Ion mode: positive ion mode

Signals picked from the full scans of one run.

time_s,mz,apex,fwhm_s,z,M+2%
43,223.978,6.7e2,3,-,-
43,640.830,5.6e2,4,-,-
43,638.829,4.6e2,4,-,-
43,639.832,4.3e2,3,-,-
43,641.826,4.2e2,3,-,-
43,200.967,4.1e2,4,-,-
43,112.008,3.7e2,5,1,-
43,671.779,3.6e2,4,1,44
43,642.819,3.4e2,4,1,-
43,669.782,3.4e2,4,-,-
43,670.783,3.2e2,3,-,-
43,225.978,2.7e2,5,1,-
43,184.957,2.2e2,4,-,-
43,383.904,2.0e2,4,-,-
43,268.937,2.0e2,5,-,-
43,128.023,1.6e2,5,-,-
43,151.036,1.5e2,5,-,-
43,269.936,1.1e2,4,-,-
43,527.841,1.0e2,3,-,-
43,611.835,9.1e1,3,-,-
43,110.001,8.4e2,3,-,-
43,213.909,3.8e2,3,1,20
43,111.011,3.6e2,5,-,-
43,382.905,3.3e2,4,-,-
43,140.962,3.2e2,5,1,-
43,254.931,3.2e2,3,-,-
43,224.983,2.6e2,4,-,-
43,413.856,2.5e2,4,-,-
43,384.903,2.3e2,4,-,-
43,114.991,1.9e2,4,-,-
43,202.967,1.6e2,4,-,-
43,415.854,1.5e2,3,-,-
43,201.970,1.4e2,4,-,-
43,414.857,1.4e2,4,-,-
43,410.896,1.3e2,4,-,-
43,385.899,1.3e2,3,-,-
43,112.972,1.2e2,4,-,-
43,612.835,1.2e2,4,-,-
43,526.858,1.1e2,4,-,-
43,524.863,1.1e2,4,-,-
43,614.823,9.5e1,4,-,-
43,701.733,9.4e1,3,-,-
43,412.899,9.2e1,4,-,-
44,183.960,1.9e2,4,-,-
44,613.824,1.1e2,4,-,-
44,255.933,1.1e2,4,-,-
46,322.848,5.6e2,2,-,-
47,274.862,3.2e2,3,-,-
47,526.717,2.6e2,3,-,-
47,442.766,2.1e2,3,-,-
47,542.689,6.8e2,3,-,-
47,632.600,3.6e2,2,-,-
47,544.688,3.2e2,3,-,-
47,464.697,2.4e2,2,-,-
47,634.596,2.0e2,2,-,-
47,718.549,2.0e2,2,-,-
47,800.501,1.8e2,2,-,-
47,1052.358,1.1e2,3,-,-
47,190.908,1.1e2,3,-,-
48,290.830,2.7e3,3,-,-
48,206.875,1.7e3,3,-,-
48,122.924,1.0e3,3,-,-
48,292.832,9.4e2,3,-,-
48,208.878,5.8e2,3,-,-
48,458.738,5.6e2,3,-,-
48,460.738,2.4e2,3,-,-
48,548.652,2.3e2,2,-,-
48,124.925,2.2e2,3,-,-
48,610.669,9.0e1,3,-,-
48,622.586,1.3e2,3,-,-
48,792.491,1.0e2,3,-,-
49,204.864,3.7e2,2,-,-
49,222.984,3.2e2,3,-,-
50,104.103,6.3e2,2,-,-
50,185.029,5.0e2,4,-,-
50,166.914,1.3e2,2,-,-
50,468.715,1.2e2,3,-,-
50,105.115,1.2e2,2,-,-
50,305.122,1.1e2,4,-,-
51,174.893,1.6e2,5,-,-
51,258.100,1.3e2,3,-,-
51,148.057,6.4e2,6,-,-
51,102.059,1.7e2,4,-,-
52,147.074,4.4e2,4,-,-
52,104.074,1.9e2,2,-,-
52,215.014,1.7e2,4,-,-
52,219.020,2.0e2,6,-,-
53,455.083,7.2e2,3,-,-
54,138.053,4.5e2,2,-,-
55,293.048,5.7e2,3,-,-
55,116.069,5.2e2,3,1,-
55,490.143,4.3e2,4,-,-
55,476.126,1.1e2,4,-,-
56,543.088,1.1e3,3,1,14
56,348.048,1.1e3,2,-,-
56,276.104,7.7e2,3,-,-
56,335.045,4.5e2,2,-,-
56,489.158,3.4e2,4,-,-
56,127.040,2.5e2,3,-,-
56,161.091,1.9e2,4,-,-
56,123.057,1.5e2,2,-,-
56,145.049,1.3e2,3,-,-
56,484.087,1.3e2,3,-,-
56,514.083,1.1e2,4,-,-
56,289.079,8.9e1,2,-,-
56,365.082,5.6e2,3,-,-
56,503.172,2.8e2,3,-,-
56,707.149,1.3e2,2,-,-
56,514.090,1.2e2,3,-,-
56,696.164,9.7e1,3,2,-
57,381.040,3.5e3,10,-,-
57,382.052,1.2e3,5,-,-
57,383.053,9.8e2,6,1,-
57,263.003,6.8e2,14,-,-
57,723.133,5.6e2,4,1,14
57,643.114,1.3e2,3,-,-
57,265.004,1.0e2,3,-,-
57,673.120,9.1e1,3,-,-
57,738.090,9.0e1,4,-,-
57,277.020,3.0e2,6,-,-
57,460.170,2.8e2,4,-,-
58,859.045,1.3e2,7,1,33
58,118.087,3.4e2,4,-,-
59,242.979,6.2e2,3,-,-
59,623.014,2.0e2,4,-,-
60,516.965,1.5e2,8,1,-
69,365.087,9.3e1,4,-,-
73,543.086,9.3e1,3,-,-
74,276.106,1.7e2,4,-,-
79,118.088,2.7e2,3,-,-
80,484.083,2.4e2,3,-,-
80,277.020,1.9e2,5,-,-
80,161.090,1.7e2,3,-,-
80,364.048,1.1e2,4,-,-
80,349.051,2.2e2,4,-,-
85,133.033,1.2e2,5,-,-
86,150.058,1.9e2,6,-,-
90,169.010,3.0e2,4,1,-
90,113.025,9.7e1,4,-,-
90,227.011,9.0e1,4,-,-
91,393.959,3.5e2,4,1,-
91,437.942,2.7e2,5,-,-
91,438.951,2.6e2,3,-,-
91,129.018,3.1e2,5,-,-
91,139.002,2.9e2,5,-,-
91,437.946,2.8e2,5,-,-
91,408.993,1.3e2,5,-,-
91,230.985,1.2e2,4,-,-
91,157.012,1.1e2,5,-,-
92,111.011,9.4e1,5,-,-
92,337.070,3.8e2,4,1,-
92,673.125,1.4e2,4,-,-
92,337.576,1.2e2,4,-,-
108,123.045,3.3e2,11,1,-
109,322.064,5.2e2,3,1,-
109,130.051,1.1e2,5,-,-
109,643.116,4.2e2,3,1,16
109,330.040,1.7e2,4,-,-
109,322.572,1.4e2,4,-,-
110,332.118,2.9e2,3,-,-
111,229.148,9.0e1,8,-,-
112,147.046,8.9e1,5,-,-
113,182.072,7.3e2,3,-,-
113,165.051,5.1e2,10,-,-
113,613.108,3.8e2,3,-,-
113,136.076,2.8e2,5,1,-
113,183.080,1.4e2,4,-,-
113,147.042,1.1e2,6,-,-
113,346.036,2.0e2,3,-,-
113,101.027,1.7e2,4,-,-
114,407.975,9.8e1,4,-,-
117,132.100,5.0e2,4,-,-
117,348.050,3.1e2,4,-,-
118,136.062,3.7e2,4,1,-
119,269.096,4.8e2,3,-,-
122,133.104,9.7e1,5,-,-
123,132.097,6.5e2,3,-,-
123,152.057,1.9e2,2,-,-
123,133.107,1.0e2,5,-,-
123,284.089,9.0e1,5,-,-
127,346.095,2.2e2,4,-,-
130,229.145,1.3e2,6,1,-
131,261.134,1.2e2,4,-,-
135,203.132,1.0e2,5,-,-
138,538.085,9.9e1,3,-,-
148,247.120,1.4e2,2,-,-
153,167.088,2.9e2,3,1,-
153,121.085,1.9e2,3,-,-
153,131.052,1.0e2,3,-,-
156,434.132,1.3e2,4,1,-
157,368.080,1.4e2,3,-,-
158,384.093,2.3e2,3,-,-
160,281.137,1.9e2,3,-,-
162,220.109,5.2e2,4,-,-
162,404.124,1.3e2,4,-,-
162,308.077,1.2e2,4,-,-
163,219.126,2.5e2,3,-,-
171,219.040,2.1e2,3,-,-
171,233.143,1.3e2,3,-,-
175,474.138,7.2e2,3,-,-
